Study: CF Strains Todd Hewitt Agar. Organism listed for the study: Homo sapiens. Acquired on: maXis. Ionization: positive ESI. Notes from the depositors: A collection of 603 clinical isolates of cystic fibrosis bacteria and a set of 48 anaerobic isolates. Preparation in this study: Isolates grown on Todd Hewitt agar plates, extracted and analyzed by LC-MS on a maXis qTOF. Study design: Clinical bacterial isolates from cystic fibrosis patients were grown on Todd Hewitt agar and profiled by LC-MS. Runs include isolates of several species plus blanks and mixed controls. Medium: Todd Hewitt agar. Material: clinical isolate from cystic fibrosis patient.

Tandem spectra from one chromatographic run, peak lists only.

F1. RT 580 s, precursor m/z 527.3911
101.0590 / 15
136.1213 / 13
157.0870 / 10
157.1194 / 11
161.1315 / 15
162.1323 / 14
162.9053 / 10
177.0955 / 12
184.8736 / 15
201.1264 / 17
221.8778 / 12
270.2626 / 10
284.8064 / 15
320.1246 / 13
329.2373 / 12
347.7859 / 9
348.2680 / 15
393.2971 / 9
418.1523 / 11
486.4926 / 9
510.4352 / 9
511.1900 / 9
512.5212 / 9
524.4165 / 10
525.1805 / 10
525.5051 / 10
525.8378 / 13
527.3900 / 100

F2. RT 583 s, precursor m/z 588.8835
102.1010 / 32
109.1030 / 32
146.9319 / 24
157.1221 / 57
158.1229 / 34
162.0086 / 40
184.8923 / 37
190.9023 / 24
215.1607 / 27
237.1112 / 24
262.1161 / 26
293.1978 / 28
340.9692 / 27
342.7675 / 55
384.7413 / 39
421.3538 / 35
459.3816 / 34
460.3218 / 28
474.3415 / 25
487.0065 / 27
489.9898 / 34
545.3489 / 24
546.3660 / 35
550.4114 / 26
571.0378 / 25
573.2964 / 26
586.3950 / 26
588.8826 / 100

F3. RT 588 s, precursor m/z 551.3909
102.0949 / 13
124.0422 / 13
133.1068 / 12
157.1044 / 14
167.1418 / 14
178.9043 / 12
201.0757 / 16
211.1326 / 13
215.1079 / 14
243.1175 / 12
269.0385 / 17
272.8965 / 12
283.2620 / 12
301.1372 / 14
307.9156 / 12
335.2168 / 29
342.2215 / 13
363.2527 / 36
364.2548 / 22
375.9763 / 12
381.2633 / 33
381.3066 / 19
393.2735 / 12
476.2737 / 13
505.3772 / 12
507.2962 / 12
512.2603 / 14
551.3934 / 100

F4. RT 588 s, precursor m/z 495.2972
117.9614 / 14
135.0796 / 10
155.1446 / 11
162.9070 / 9
172.1387 / 12
173.8382 / 9
184.8860 / 7
223.0965 / 12
226.9492 / 13
234.1509 / 11
251.2495 / 12
267.0532 / 15
285.8239 / 14
285.9415 / 13
336.8005 / 11
340.0370 / 9
347.7933 / 8
369.7884 / 9
396.3781 / 12
413.2518 / 11
447.1794 / 8
457.8185 / 15
492.2534 / 8
493.2198 / 10
493.4494 / 9
493.5435 / 12
493.5863 / 10
495.2977 / 100

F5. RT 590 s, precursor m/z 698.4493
87.0455 / 18
99.0804 / 8
145.0859 / 8
176.1419 / 8
197.1096 / 10
200.1204 / 17
203.1316 / 22
204.1322 / 10
229.1437 / 8
231.1099 / 8
245.9931 / 10
247.2418 / 8
258.1658 / 11
261.1682 / 14
285.8172 / 10
287.1833 / 10
302.1524 / 11
417.2420 / 9
457.2786 / 14
523.4697 / 11
560.5164 / 8
561.2368 / 8
563.5231 / 11
586.8835 / 8
670.0270 / 10
695.4547 / 18
696.3853 / 8
698.4493 / 100

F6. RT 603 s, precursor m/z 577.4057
109.1009 / 18
115.1437 / 19
134.9528 / 15
162.0490 / 19
229.1983 / 17
237.1450 / 33
284.8157 / 14
295.2780 / 15
314.2201 / 19
314.9570 / 15
321.2502 / 15
342.7741 / 18
361.2570 / 18
363.2492 / 40
379.2373 / 16
380.2523 / 16
389.2634 / 26
390.2603 / 15
397.2422 / 15
407.2776 / 100
408.2822 / 39
419.8252 / 15
433.3162 / 15
442.7354 / 18
469.3112 / 20
574.8971 / 17
575.4183 / 15
577.4055 / 86

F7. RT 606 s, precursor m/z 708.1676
117.0928 / 32
137.1020 / 31
157.1221 / 28
176.1315 / 27
233.1667 / 33
252.2276 / 29
288.1851 / 27
297.0945 / 28
333.2135 / 28
345.0226 / 26
352.7943 / 27
357.0600 / 31
371.1703 / 27
431.9432 / 26
448.1222 / 31
451.1234 / 25
481.8000 / 29
493.4899 / 28
558.9933 / 30
565.5236 / 92
577.5004 / 27
591.3376 / 27
607.3802 / 40
640.8575 / 25
663.4521 / 100
664.4532 / 55
704.4302 / 32
708.1740 / 79

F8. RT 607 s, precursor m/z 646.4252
83.0816 / 13
87.0453 / 12
115.0738 / 28
132.0974 / 13
137.1345 / 15
140.9057 / 15
156.0921 / 12
157.1212 / 25
161.0181 / 13
171.1388 / 12
175.1356 / 14
206.1362 / 14
215.1577 / 14
233.1696 / 13
244.8659 / 12
260.1628 / 15
274.2086 / 11
282.1893 / 14
324.2211 / 14
339.2569 / 17
346.1052 / 11
429.2807 / 12
603.3181 / 13
623.3994 / 11
643.3858 / 15
643.4861 / 14
644.3543 / 13
646.4238 / 100

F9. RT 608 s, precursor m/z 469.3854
83.0852 / 7
100.9472 / 9
124.0643 / 9
128.9834 / 8
145.0630 / 6
159.0439 / 6
159.0690 / 8
163.1490 / 8
175.0329 / 9
184.8883 / 8
216.9194 / 6
238.0209 / 8
248.7758 / 7
251.1802 / 8
256.2623 / 7
277.2916 / 6
293.1328 / 6
330.1719 / 8
413.2680 / 8
427.3195 / 6
429.1954 / 7
429.3108 / 7
432.3393 / 9
452.4453 / 7
466.3694 / 8
467.2411 / 8
467.3128 / 7
469.3833 / 100

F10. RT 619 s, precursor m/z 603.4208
80.9465 / 7
175.0357 / 7
184.8885 / 23
233.1192 / 11
247.1015 / 8
268.1430 / 7
271.1167 / 8
272.9856 / 9
284.8121 / 7
287.1870 / 7
293.1536 / 8
300.8755 / 7
310.1666 / 11
314.2129 / 7
315.2250 / 8
366.0484 / 8
389.2667 / 22
391.2661 / 7
415.2795 / 7
421.4313 / 8
433.2908 / 35
433.3408 / 7
437.2311 / 7
461.3435 / 8
486.3024 / 7
601.3962 / 7
601.4771 / 12
603.4159 / 100

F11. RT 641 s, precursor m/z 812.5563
87.0429 / 37
140.0762 / 21
157.1202 / 25
169.2144 / 19
175.1406 / 19
200.1196 / 100
203.1271 / 45
205.1696 / 22
224.1637 / 19
229.1413 / 43
250.0755 / 19
253.8272 / 24
258.1637 / 34
259.1534 / 23
260.1678 / 20
261.1693 / 25
287.1786 / 21
317.2005 / 19
319.2111 / 45
343.2483 / 19
360.2065 / 22
440.9752 / 23
475.2791 / 20
544.2854 / 19
582.9409 / 20
631.4204 / 27
677.0068 / 21
812.5494 / 26

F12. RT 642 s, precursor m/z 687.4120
116.0689 / 7
132.9966 / 8
153.1306 / 7
170.0947 / 7
226.8562 / 6
234.9758 / 6
260.1720 / 7
266.8582 / 7
282.3057 / 6
290.2027 / 6
309.1340 / 9
326.0774 / 6
407.7979 / 7
433.7000 / 7
441.2213 / 7
549.4952 / 9
554.8309 / 6
567.5125 / 7
616.4858 / 7
616.5283 / 8
617.5208 / 7
645.3578 / 7
645.4298 / 7
675.5745 / 6
684.9538 / 8
685.4354 / 18
685.6159 / 11
687.4152 / 100

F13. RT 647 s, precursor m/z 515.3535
107.9660 / 14
170.9103 / 9
175.0385 / 11
176.0669 / 19
177.0721 / 12
193.0839 / 9
222.9812 / 9
253.1449 / 10
256.2593 / 18
257.2675 / 9
258.2620 / 9
258.8725 / 14
260.1678 / 11
278.7440 / 10
283.2588 / 24
284.2723 / 13
299.1851 / 10
303.1524 / 9
318.7823 / 10
336.8086 / 10
381.7967 / 11
469.3461 / 11
471.2426 / 11
471.2900 / 12
479.3642 / 13
512.5013 / 10
513.5148 / 15
515.3555 / 100

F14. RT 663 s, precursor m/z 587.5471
90.9770 / 7
119.9758 / 7
135.0128 / 7
165.1689 / 9
170.9725 / 6
175.0357 / 7
187.0328 / 7
213.1302 / 8
218.2627 / 6
225.1353 / 6
226.9562 / 6
242.2166 / 8
249.8370 / 8
256.9218 / 7
270.9727 / 6
284.9008 / 7
320.9757 / 8
351.2204 / 7
364.2554 / 7
372.2472 / 8
397.0716 / 6
429.0024 / 8
496.3201 / 7
541.9097 / 6
547.0120 / 6
565.3751 / 7
585.4210 / 6
587.5499 / 100

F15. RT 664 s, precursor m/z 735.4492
99.0787 / 20
115.0734 / 21
132.9856 / 23
146.9996 / 20
193.0454 / 22
226.9538 / 33
242.2727 / 24
264.1673 / 20
277.9879 / 22
286.1877 / 19
288.1992 / 19
362.9254 / 19
380.3068 / 21
380.9700 / 22
413.0630 / 23
430.9280 / 25
501.0486 / 20
509.3189 / 23
589.4883 / 20
615.4942 / 31
616.5058 / 28
647.4193 / 27
676.9726 / 18
700.1849 / 19
732.4348 / 49
733.4460 / 42
733.5293 / 20
735.4448 / 100

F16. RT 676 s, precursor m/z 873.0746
69.0015 / 13
87.0449 / 30
117.0908 / 17
119.0934 / 12
157.1265 / 18
171.0998 / 14
175.1382 / 12
200.1217 / 26
203.1290 / 12
216.9293 / 11
229.1394 / 27
229.1619 / 12
258.1628 / 34
287.1816 / 27
316.2082 / 16
316.7110 / 10
330.2480 / 10
345.2440 / 11
374.2403 / 13
377.2459 / 12
459.2833 / 12
462.8133 / 11
511.3658 / 12
567.9113 / 12
870.0920 / 44
870.6084 / 33
871.0905 / 27
873.0743 / 100

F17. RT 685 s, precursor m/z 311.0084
107.9660 / 30
120.0455 / 41
123.1164 / 37
134.0973 / 42
135.1144 / 58
146.0609 / 100
147.0693 / 39
162.0465 / 42
167.7928 / 31
174.0587 / 32
175.0352 / 31
175.0632 / 40
176.0713 / 32
184.8885 / 31
185.8927 / 36
186.0544 / 69
186.0852 / 38
188.0698 / 79
189.0804 / 35
200.0670 / 28
210.0477 / 34
211.0544 / 32
212.0664 / 56
216.0977 / 30
239.0712 / 35
277.0636 / 38
278.9296 / 39
309.3351 / 52

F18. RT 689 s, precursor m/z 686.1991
216.9236 / 22
221.0849 / 22
222.0826 / 13
223.0630 / 13
241.9013 / 16
244.0300 / 12
288.2005 / 12
330.8446 / 12
341.0177 / 22
346.0019 / 12
352.8968 / 18
355.0708 / 49
356.0708 / 16
357.0660 / 24
358.0689 / 18
359.0312 / 28
362.0243 / 15
378.6993 / 12
429.0911 / 100
430.0915 / 45
431.0859 / 41
432.0868 / 26
459.1772 / 15
516.2598 / 14
647.3539 / 16
683.9673 / 13
684.2000 / 47
686.1947 / 24

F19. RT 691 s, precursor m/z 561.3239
61.0445 / 9
95.0092 / 8
100.9072 / 10
107.9638 / 9
158.9637 / 10
161.0357 / 8
161.0660 / 9
162.0489 / 9
180.1402 / 8
183.0602 / 10
190.9624 / 9
198.2276 / 8
218.9149 / 8
226.9463 / 9
248.2493 / 8
256.9597 / 8
277.2089 / 10
299.2980 / 10
322.9657 / 9
326.8751 / 8
394.9903 / 9
434.7608 / 8
509.0530 / 8
515.3253 / 14
525.8470 / 8
559.3818 / 55
559.5182 / 100
561.3246 / 45

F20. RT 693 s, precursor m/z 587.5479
90.9764 / 10
120.0040 / 9
122.9994 / 9
135.0080 / 11
153.1136 / 8
158.9700 / 19
162.0496 / 9
162.9992 / 11
176.0719 / 8
176.9924 / 9
177.0638 / 9
184.8867 / 8
216.9233 / 9
226.9643 / 8
234.2362 / 9
261.1672 / 9
301.3029 / 8
315.1682 / 7
323.9382 / 10
324.9014 / 11
325.0626 / 10
389.2354 / 10
403.2716 / 9
448.3405 / 7
459.2447 / 12
469.3147 / 10
519.2580 / 11
587.5474 / 100

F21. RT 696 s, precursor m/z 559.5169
90.9761 / 12
120.9598 / 9
124.0888 / 10
158.9657 / 10
175.0311 / 18
176.0707 / 17
184.0757 / 11
216.9175 / 10
217.0894 / 10
226.9595 / 19
244.8409 / 10
254.9943 / 10
270.9626 / 9
281.0283 / 11
301.2409 / 11
324.0421 / 10
331.1806 / 10
333.1842 / 9
334.8700 / 12
343.1675 / 10
373.3984 / 9
379.1904 / 11
457.2748 / 11
503.2702 / 9
515.3229 / 18
557.5086 / 10
557.6260 / 10
559.5162 / 100

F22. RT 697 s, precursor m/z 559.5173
90.9781 / 11
103.9757 / 12
107.9660 / 10
117.0888 / 12
135.0023 / 12
162.0516 / 10
176.0603 / 10
184.8940 / 11
197.1295 / 11
200.9521 / 10
216.9258 / 10
218.9240 / 11
226.9510 / 21
243.2543 / 12
288.1986 / 10
288.9585 / 12
295.2882 / 14
296.9081 / 12
315.8642 / 10
320.8583 / 11
437.1896 / 12
492.9999 / 11
493.2339 / 13
494.9793 / 11
516.3239 / 17
557.3813 / 10
557.4531 / 11
559.5162 / 100

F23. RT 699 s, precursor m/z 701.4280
67.9388 / 9
77.1013 / 10
90.9733 / 10
117.0908 / 10
165.0513 / 9
176.0628 / 12
226.9526 / 16
243.9428 / 13
288.9413 / 10
356.9883 / 12
362.9171 / 12
394.7416 / 10
416.3047 / 9
426.9089 / 10
428.9033 / 10
468.9833 / 12
475.1250 / 9
497.2546 / 9
498.9655 / 9
500.9897 / 10
516.9641 / 10
542.2980 / 9
565.4409 / 9
598.3770 / 13
658.4297 / 9
698.4579 / 12
698.9420 / 28
701.4266 / 100

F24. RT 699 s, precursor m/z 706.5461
90.9761 / 12
162.0477 / 16
167.1136 / 14
176.0670 / 13
177.1168 / 17
186.1230 / 15
197.8752 / 12
216.9241 / 20
218.9199 / 14
235.0645 / 12
258.1467 / 16
260.1646 / 100
261.1686 / 19
262.1705 / 13
264.1700 / 16
289.1947 / 14
292.8097 / 15
364.9763 / 14
377.2535 / 14
413.3233 / 12
430.9312 / 13
434.1560 / 12
465.4212 / 14
565.5212 / 15
673.4174 / 12
703.4407 / 27
704.4597 / 18
704.9765 / 14

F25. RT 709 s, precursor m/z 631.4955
90.9798 / 11
158.9606 / 24
204.9845 / 11
226.9548 / 11
268.1523 / 11
286.0087 / 10
289.1404 / 15
291.2094 / 11
332.2375 / 11
418.2503 / 19
419.2542 / 14
431.3105 / 12
474.2020 / 13
474.3133 / 100
474.3839 / 13
475.3118 / 26
529.5731 / 13
530.3782 / 78
531.2487 / 12
531.3813 / 43
532.3898 / 13
532.4499 / 15
586.4365 / 50
587.4402 / 25
587.5258 / 11
629.0947 / 22
629.5784 / 18
631.4919 / 11

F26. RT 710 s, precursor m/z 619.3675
90.9834 / 13
135.0058 / 29
157.0821 / 17
158.9663 / 16
162.0485 / 14
172.0294 / 17
176.0364 / 15
176.0681 / 14
177.0719 / 14
200.1242 / 17
208.8795 / 17
216.9239 / 23
218.9209 / 15
222.9750 / 13
226.9494 / 55
233.1726 / 13
242.2877 / 16
260.9360 / 13
283.2622 / 14
371.7370 / 17
417.9450 / 15
454.7361 / 15
530.3792 / 14
556.9315 / 14
586.4381 / 14
616.5842 / 21
617.4155 / 38
619.3745 / 100

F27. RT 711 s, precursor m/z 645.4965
132.9877 / 5
162.9968 / 6
175.0289 / 5
225.1293 / 5
232.0508 / 5
247.9802 / 5
261.1737 / 5
276.2038 / 5
283.1752 / 6
284.8134 / 5
312.0387 / 5
371.1677 / 5
382.9546 / 5
391.1125 / 5
431.3193 / 5
475.3114 / 5
522.5340 / 5
569.5372 / 5
579.5148 / 6
585.4640 / 6
608.0392 / 5
608.4172 / 100
608.5148 / 5
609.4161 / 5
626.4245 / 6
641.9092 / 5
642.5994 / 5
643.3814 / 5

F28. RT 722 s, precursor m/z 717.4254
95.0851 / 15
142.9451 / 12
151.1084 / 22
158.9616 / 22
162.9844 / 14
175.0360 / 12
176.0078 / 12
176.0643 / 20
177.0696 / 14
177.1648 / 15
193.1531 / 12
195.0086 / 12
210.0538 / 12
216.9463 / 11
226.9488 / 11
234.1881 / 13
285.2064 / 11
313.2837 / 14
345.7768 / 11
394.2411 / 12
420.7955 / 12
497.2775 / 100
498.2801 / 33
500.3058 / 12
577.4744 / 12
577.5219 / 11
602.5091 / 14
717.4260 / 37

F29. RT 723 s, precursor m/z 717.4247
81.0691 / 16
99.0786 / 13
141.0853 / 14
162.0449 / 13
175.0358 / 13
177.0503 / 12
179.9272 / 15
184.9860 / 12
194.9961 / 17
200.1161 / 17
216.9255 / 12
226.9518 / 36
260.1609 / 21
260.1952 / 12
268.9902 / 12
274.1892 / 13
287.1821 / 14
371.2394 / 17
437.2813 / 13
447.9121 / 12
482.3197 / 14
497.2820 / 100
497.3751 / 15
498.2811 / 42
523.3303 / 13
545.7857 / 15
715.4955 / 16
717.4225 / 33

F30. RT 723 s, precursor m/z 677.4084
134.0192 / 12
158.9658 / 29
210.1228 / 13
216.9237 / 13
216.9608 / 15
218.9229 / 13
282.9783 / 14
302.8583 / 13
309.0021 / 14
312.8403 / 12
324.9951 / 15
336.8049 / 14
343.1938 / 13
382.3680 / 12
401.2182 / 13
420.9869 / 14
451.3095 / 15
472.9703 / 14
482.5327 / 14
486.9629 / 15
511.2810 / 19
556.0507 / 13
568.3147 / 17
638.4296 / 12
675.3182 / 16
675.4628 / 16
675.5449 / 15
677.4055 / 100

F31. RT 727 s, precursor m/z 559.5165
87.0417 / 13
90.9782 / 20
123.1187 / 15
157.0001 / 16
158.9620 / 37
159.9757 / 14
162.0544 / 14
175.0332 / 13
200.9494 / 14
203.1421 / 16
216.9207 / 18
218.9237 / 24
226.9516 / 12
239.1237 / 13
253.1410 / 17
298.0378 / 16
298.3536 / 13
395.7619 / 13
407.3497 / 15
417.9781 / 13
419.5158 / 13
426.3964 / 14
442.2170 / 13
516.3207 / 13
538.4404 / 25
557.4391 / 15
557.6175 / 13
559.5176 / 100

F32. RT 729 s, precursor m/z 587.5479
56.9920 / 14
79.0565 / 15
90.9749 / 12
130.1581 / 17
134.8235 / 13
149.1281 / 14
158.9654 / 24
162.0441 / 16
175.0328 / 14
176.0646 / 27
184.8869 / 26
184.9778 / 12
205.1387 / 15
216.0628 / 16
216.2527 / 17
216.9229 / 21
226.9532 / 13
232.0117 / 14
313.2236 / 13
379.7639 / 14
405.9625 / 14
423.1758 / 14
436.3546 / 13
531.3890 / 14
554.8839 / 14
585.4481 / 21
585.5258 / 22
587.5476 / 100

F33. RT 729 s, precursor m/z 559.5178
68.9438 / 13
90.9781 / 15
150.9397 / 17
158.9634 / 29
160.0375 / 15
162.0491 / 13
163.0020 / 15
171.1442 / 15
175.0410 / 13
176.0681 / 13
182.1364 / 15
202.0441 / 14
216.9227 / 29
217.9164 / 14
218.9232 / 12
226.9485 / 17
239.9758 / 11
244.9968 / 13
258.9588 / 12
304.9861 / 13
324.9019 / 14
351.1087 / 15
354.0464 / 16
359.2006 / 13
516.3140 / 12
540.4855 / 12
557.4440 / 15
559.5124 / 100

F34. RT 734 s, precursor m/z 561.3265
90.9762 / 17
113.0987 / 14
120.0021 / 15
158.9615 / 16
168.8943 / 15
176.0669 / 13
200.9465 / 12
226.9513 / 22
239.2282 / 13
250.0540 / 13
284.2940 / 12
298.0309 / 12
300.1899 / 13
300.9723 / 14
308.9636 / 15
361.3174 / 13
365.1592 / 12
395.2083 / 13
399.2337 / 18
469.3112 / 12
513.3777 / 13
515.3151 / 31
522.4074 / 13
524.8229 / 12
536.3573 / 13
559.3810 / 61
559.5154 / 100
561.3223 / 77

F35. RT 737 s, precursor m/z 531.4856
60.0715 / 6
90.9769 / 12
158.9645 / 7
159.0967 / 7
162.0520 / 7
176.0618 / 13
180.1350 / 7
194.0240 / 6
226.9532 / 12
233.0968 / 7
256.9598 / 7
271.1394 / 6
291.0775 / 6
295.0318 / 7
311.1054 / 6
347.1340 / 6
369.8728 / 6
383.8031 / 7
420.7784 / 6
446.9570 / 7
451.8285 / 6
474.9604 / 6
478.0588 / 7
483.1009 / 7
483.3368 / 6
486.3746 / 6
515.3563 / 6
531.4857 / 100

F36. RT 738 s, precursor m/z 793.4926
102.1010 / 12
157.1021 / 17
194.0267 / 11
208.9657 / 16
216.9238 / 14
226.9502 / 36
250.9882 / 11
261.1641 / 15
328.9415 / 18
351.0302 / 13
354.9855 / 12
360.2522 / 12
392.9585 / 13
395.9472 / 12
400.9987 / 14
442.9650 / 12
450.0724 / 15
468.0067 / 11
470.3189 / 12
490.9888 / 12
549.3435 / 12
567.4233 / 12
568.4230 / 13
592.9384 / 14
638.4789 / 12
663.4366 / 12
765.4964 / 13
793.4917 / 100

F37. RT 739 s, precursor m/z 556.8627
87.0417 / 47
90.9752 / 55
124.9651 / 65
132.1341 / 59
158.9654 / 72
202.1035 / 51
216.7675 / 50
216.9230 / 91
216.9754 / 70
226.9477 / 100
233.1698 / 58
260.8657 / 58
273.1992 / 55
274.1793 / 58
276.1578 / 47
282.2196 / 55
284.9378 / 48
292.9699 / 61
322.9662 / 51
352.9080 / 56
353.9753 / 63
420.8929 / 71
425.1164 / 56
430.9482 / 57
462.1596 / 53
489.1498 / 48
499.2831 / 71
509.5009 / 64

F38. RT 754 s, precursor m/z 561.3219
90.9780 / 17
161.9249 / 21
162.0516 / 17
162.9954 / 17
177.0612 / 19
187.9063 / 18
200.9715 / 17
202.8528 / 19
203.0652 / 24
216.9214 / 29
218.9177 / 16
265.0009 / 24
303.3526 / 17
310.3250 / 20
343.2193 / 21
363.1594 / 19
395.0259 / 20
399.2251 / 19
441.2969 / 17
458.2952 / 22
507.3546 / 19
515.3187 / 17
515.4147 / 20
518.7055 / 17
536.3517 / 21
559.3754 / 64
559.5155 / 91
561.3252 / 100

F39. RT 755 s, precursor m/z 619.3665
90.9780 / 10
120.0236 / 12
122.9818 / 9
150.9981 / 17
158.9637 / 12
175.0332 / 13
176.0786 / 15
216.9212 / 16
272.0500 / 9
286.0290 / 9
326.8535 / 13
326.9506 / 10
349.9247 / 10
351.0374 / 11
381.0584 / 10
423.0075 / 10
481.2760 / 10
533.4691 / 11
561.3309 / 9
573.3593 / 24
576.3965 / 10
585.4012 / 10
595.9091 / 9
597.9781 / 10
616.5339 / 9
616.5759 / 17
617.4074 / 13
619.3640 / 100

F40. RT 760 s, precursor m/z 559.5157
90.9760 / 18
133.0886 / 16
150.9345 / 12
158.9633 / 35
162.0540 / 26
175.0328 / 16
176.0708 / 11
184.9885 / 15
210.0592 / 13
216.9225 / 37
218.0629 / 13
226.9491 / 25
252.1517 / 13
282.0090 / 12
298.0237 / 13
298.9682 / 12
327.7888 / 11
330.8371 / 14
342.1998 / 13
354.8919 / 12
430.3456 / 12
451.1907 / 13
457.2960 / 13
467.7660 / 12
482.5331 / 13
515.3121 / 14
517.2852 / 13
559.5155 / 100

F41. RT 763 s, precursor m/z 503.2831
55.0723 / 14
90.9745 / 13
96.9235 / 13
159.9677 / 13
161.0179 / 11
162.0525 / 28
162.9932 / 17
168.8939 / 14
175.0371 / 13
175.0552 / 18
176.0647 / 12
184.8894 / 13
206.0960 / 13
216.9189 / 11
298.0267 / 10
325.0015 / 11
331.2056 / 10
368.9974 / 14
371.1466 / 10
383.1969 / 11
399.2487 / 15
457.2716 / 27
457.3165 / 10
458.2831 / 25
467.7954 / 11
501.3324 / 12
501.4030 / 19
503.2822 / 100

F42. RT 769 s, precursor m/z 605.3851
141.1041 / 8
242.2755 / 9
326.3080 / 9
373.2144 / 8
451.3811 / 6
476.0056 / 10
492.9381 / 8
506.3975 / 10
529.7389 / 8
531.2728 / 8
537.3923 / 100
537.4412 / 21
537.8314 / 6
538.3961 / 30
539.4035 / 13
540.3890 / 7
540.7027 / 7
541.5027 / 10
561.3835 / 14
585.5415 / 9
588.5566 / 10
589.3768 / 8
592.5566 / 6
602.4303 / 9
602.7328 / 7
603.2210 / 7
603.4091 / 63
605.3871 / 13

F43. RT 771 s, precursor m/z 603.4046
90.9800 / 11
106.9480 / 9
205.0105 / 9
230.1592 / 10
241.1072 / 5
268.7129 / 8
291.1929 / 6
300.9651 / 5
330.0242 / 13
344.9672 / 9
355.0868 / 10
363.2468 / 7
405.2956 / 7
413.0301 / 5
438.2125 / 11
473.3127 / 12
474.3370 / 9
475.3030 / 10
528.0471 / 9
531.7537 / 11
537.3975 / 100
538.3942 / 16
539.4043 / 10
573.3867 / 6
579.5007 / 6
589.3089 / 9
601.4711 / 7
603.4088 / 42

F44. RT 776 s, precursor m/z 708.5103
147.0596 / 11
211.1295 / 10
226.9644 / 11
232.9299 / 11
256.1257 / 10
260.1682 / 12
439.1977 / 17
440.1955 / 12
479.0852 / 10
495.2625 / 42
496.2680 / 21
541.2758 / 10
551.3269 / 100
552.3335 / 55
553.3301 / 19
598.7810 / 9
607.3926 / 80
608.3923 / 50
623.4641 / 10
636.0753 / 9
643.2700 / 12
643.5235 / 10
661.3647 / 10
663.4513 / 83
664.4543 / 64
665.4597 / 13
665.6045 / 10
705.4327 / 12

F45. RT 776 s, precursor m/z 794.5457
128.0753 / 14
130.0877 / 14
130.1587 / 52
132.1015 / 28
134.1042 / 14
136.0727 / 15
161.0838 / 12
218.9357 / 17
226.9452 / 14
270.9660 / 13
293.1365 / 14
298.9854 / 12
330.9963 / 12
465.3400 / 14
495.2592 / 22
495.3152 / 12
496.8383 / 15
497.2948 / 14
543.9940 / 16
551.3279 / 58
551.4080 / 14
552.3242 / 34
607.3918 / 96
663.4504 / 100
664.4542 / 50
665.4601 / 18
727.4714 / 13
793.0275 / 28

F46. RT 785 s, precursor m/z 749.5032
84.0431 / 30
87.0548 / 79
88.1096 / 16
115.0756 / 18
175.0359 / 17
226.9588 / 17
254.9852 / 18
270.9828 / 16
345.7287 / 18
461.1776 / 21
495.2661 / 54
495.7939 / 17
496.2734 / 16
502.8924 / 16
551.3330 / 81
551.4317 / 21
552.3347 / 41
607.3910 / 63
608.3924 / 34
616.5748 / 16
617.5095 / 21
663.4567 / 100
664.4586 / 53
665.4636 / 45
667.9462 / 18
685.4354 / 38
709.3665 / 18
747.5587 / 28

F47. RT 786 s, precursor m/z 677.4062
363.1740 / 4
384.1450 / 3
439.2065 / 9
440.2045 / 4
495.2661 / 87
495.3339 / 5
496.2708 / 12
551.3303 / 97
552.3331 / 31
553.3292 / 4
607.3926 / 100
608.3973 / 38
663.4533 / 62
663.6068 / 3
664.4567 / 19
675.4595 / 5
677.4109 / 9

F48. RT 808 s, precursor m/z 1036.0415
115.0345 / 32
248.9356 / 13
261.1670 / 16
308.9594 / 15
371.1006 / 16
418.8798 / 12
419.0466 / 18
458.9207 / 11
463.8653 / 31
656.3021 / 15
679.2897 / 15
732.6159 / 16
815.3326 / 16
834.2465 / 20
836.6827 / 13
850.5863 / 14
863.7570 / 12
875.5519 / 18
877.1879 / 16
878.4130 / 13
927.8680 / 21
940.8534 / 13
943.9924 / 100
944.9665 / 17
944.9838 / 27
945.0071 / 23
945.9849 / 21
979.1936 / 22

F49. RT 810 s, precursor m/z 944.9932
80.9482 / 51
160.8212 / 82
214.9247 / 99
226.9491 / 72
260.9550 / 68
290.9211 / 75
294.9392 / 56
322.9798 / 51
334.0117 / 74
400.9066 / 51
404.8968 / 86
429.2281 / 56
550.2471 / 85
648.4119 / 81
663.2259 / 99
682.2149 / 54
728.6556 / 81
739.2165 / 92
747.3622 / 71
752.8994 / 96
763.1176 / 71
769.5065 / 89
781.4360 / 86
816.6215 / 100
821.2180 / 65
840.9604 / 72
856.8592 / 69
888.7774 / 74

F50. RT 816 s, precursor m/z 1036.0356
115.0372 / 45
116.0390 / 9
195.0191 / 9
248.9418 / 7
250.9375 / 7
294.9631 / 9
296.2756 / 8
325.7939 / 9
423.0195 / 12
442.9059 / 8
527.0150 / 8
582.7296 / 9
643.5665 / 10
688.4860 / 9
792.9534 / 10
853.5572 / 7
853.7256 / 9
857.2666 / 9
858.8971 / 10
871.6505 / 9
895.0884 / 7
917.4760 / 9
922.0358 / 8
922.1786 / 8
943.8190 / 7
943.9930 / 100
944.9933 / 27
945.9844 / 10
